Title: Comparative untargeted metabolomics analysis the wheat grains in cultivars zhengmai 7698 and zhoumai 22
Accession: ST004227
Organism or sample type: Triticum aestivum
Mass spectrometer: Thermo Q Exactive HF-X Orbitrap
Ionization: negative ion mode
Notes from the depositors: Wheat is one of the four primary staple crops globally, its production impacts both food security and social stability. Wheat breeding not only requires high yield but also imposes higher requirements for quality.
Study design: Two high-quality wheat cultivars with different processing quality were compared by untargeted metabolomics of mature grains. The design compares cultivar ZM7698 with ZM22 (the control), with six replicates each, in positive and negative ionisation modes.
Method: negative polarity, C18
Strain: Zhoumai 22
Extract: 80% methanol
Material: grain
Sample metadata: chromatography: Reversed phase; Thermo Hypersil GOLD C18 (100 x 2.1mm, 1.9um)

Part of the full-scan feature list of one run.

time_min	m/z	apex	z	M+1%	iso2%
8.97	397.259	2.2e6	-	-	-
8.97	1151.651	1.9e6	1	69	-
8.97	534.302	1.8e6	-	-	-
8.97	1235.854	1.5e6	1	54	-
8.97	1219.638	1.5e6	1	65	-
8.98	768.293	8.2e6	1	38	-
8.98	1063.598	6.2e6	1	64	17
8.98	534.237	4.6e6	1	25	34
8.98	1083.664	4.3e6	1	62	27
8.98	554.301	3.7e6	1	30	28
8.98	221.716	2.2e6	-	-	-
8.98	560.231	1.7e6	-	-	-
8.98	816.621	1.6e6	-	-	-
8.98	807.503	1.5e6	-	-	-
8.98	1335.547	1.3e6	1	66	-
8.99	953.564	9.0e6	1	42	13
8.99	816.216	7.2e6	1	42	-
8.99	884.203	4.9e6	1	35	-
8.99	1043.533	4.9e6	1	48	-
8.99	1131.586	4.5e6	1	61	-
8.99	1199.574	3.3e6	1	52	-
8.99	457.296	2.7e6	1	28	-
8.99	606.237	2.4e6	1	28	-
8.99	1267.560	2.1e6	1	62	-
8.99	1020.178	2.0e6	-	-	-
8.99	674.223	1.9e6	-	-	-
8.99	196.037	1.8e6	-	-	-
8.99	476.460	1.8e6	-	-	-
8.99	602.224	1.7e6	-	-	-
9.00	121.028	7.3e6	-	-	-
9.00	459.276	4.4e6	1	29	-
9.00	476.311	4.1e6	-	-	-
9.00	1111.520	2.5e6	1	86	-
9.00	579.339	2.4e6	-	-	-
9.00	1179.508	1.6e6	1	58	-
9.00	634.235	1.4e6	-	-	-
9.00	1088.165	1.4e6	-	-	-
9.01	992.608	8.0e6	1	53	21
9.01	1080.660	3.4e6	1	49	-
9.01	481.257	3.1e6	1	29	-
9.01	476.468	2.8e6	1	25	-
9.01	952.190	2.7e6	1	45	-
9.01	547.328	2.3e6	-	-	-
9.01	682.246	1.7e6	-	-	-
9.02	610.238	8.4e6	1	21	-
9.02	678.225	3.7e6	1	27	-
9.02	1060.595	1.9e6	1	63	-
9.02	746.213	1.8e6	-	-	-
9.03	299.201	9.1e6	1	20	-
9.03	697.303	4.1e6	1	36	-
9.03	393.172	3.2e6	-	-	-
9.03	815.533	2.7e6	1	68	-
9.03	1130.660	2.7e6	1	67	25
9.03	835.355	2.5e6	-	-	-
9.03	605.355	1.9e6	-	-	-
9.03	235.082	1.7e6	-	-	-
9.03	583.310	1.4e6	-	-	-
9.03	300.991	1.4e6	-	-	-
9.04	257.212	7.8e6	1	14	-
9.04	367.189	7.7e6	1	36	-
9.04	767.369	7.6e6	1	41	-
9.04	397.135	6.5e6	1	18	-
9.04	681.245	6.5e6	-	-	-
9.04	558.281	4.9e6	1	25	-
9.04	415.145	2.3e6	-	-	-
9.04	221.711	2.3e6	-	-	-
9.04	1031.652	1.8e6	1	66	-
9.04	721.362	1.7e6	-	-	-
9.04	628.219	1.7e6	-	-	-
9.04	561.074	1.5e6	-	-	-
9.04	503.164	1.5e6	-	-	-
9.04	689.353	1.5e6	-	-	-
9.05	809.510	3.2e6	1	54	-
9.05	812.512	3.1e6	-	-	-
9.05	747.512	2.6e6	-	-	-
9.05	612.330	1.5e6	-	-	-
9.06	860.434	1.5e6	-	-	-
9.07	369.276	7.9e6	1	21	-
9.07	792.447	4.5e6	1	41	-
9.07	489.307	4.0e6	-	-	-
9.07	725.397	3.9e6	1	38	-
9.07	679.391	3.7e6	1	40	-
9.07	423.137	1.7e6	-	-	-
9.07	437.263	1.5e6	-	-	-
9.07	1006.540	1.5e6	1	56	-
9.08	413.210	7.8e6	1	25	-
9.08	497.142	6.9e6	1	20	-
9.08	429.154	6.9e6	1	18	-
9.08	643.248	5.9e6	1	33	-
9.08	336.254	5.6e6	1	21	-
9.08	565.129	5.1e6	1	24	-
9.08	711.235	4.4e6	1	30	-
9.08	380.280	3.9e6	1	21	-
9.08	633.117	2.8e6	-	-	-
9.08	779.223	2.5e6	-	-	-
9.08	701.104	2.0e6	-	-	-
9.08	255.196	2.0e6	-	-	-
9.08	450.263	1.5e6	-	-	-
9.08	584.298	1.3e6	-	-	-
9.09	401.342	4.1e6	1	30	-
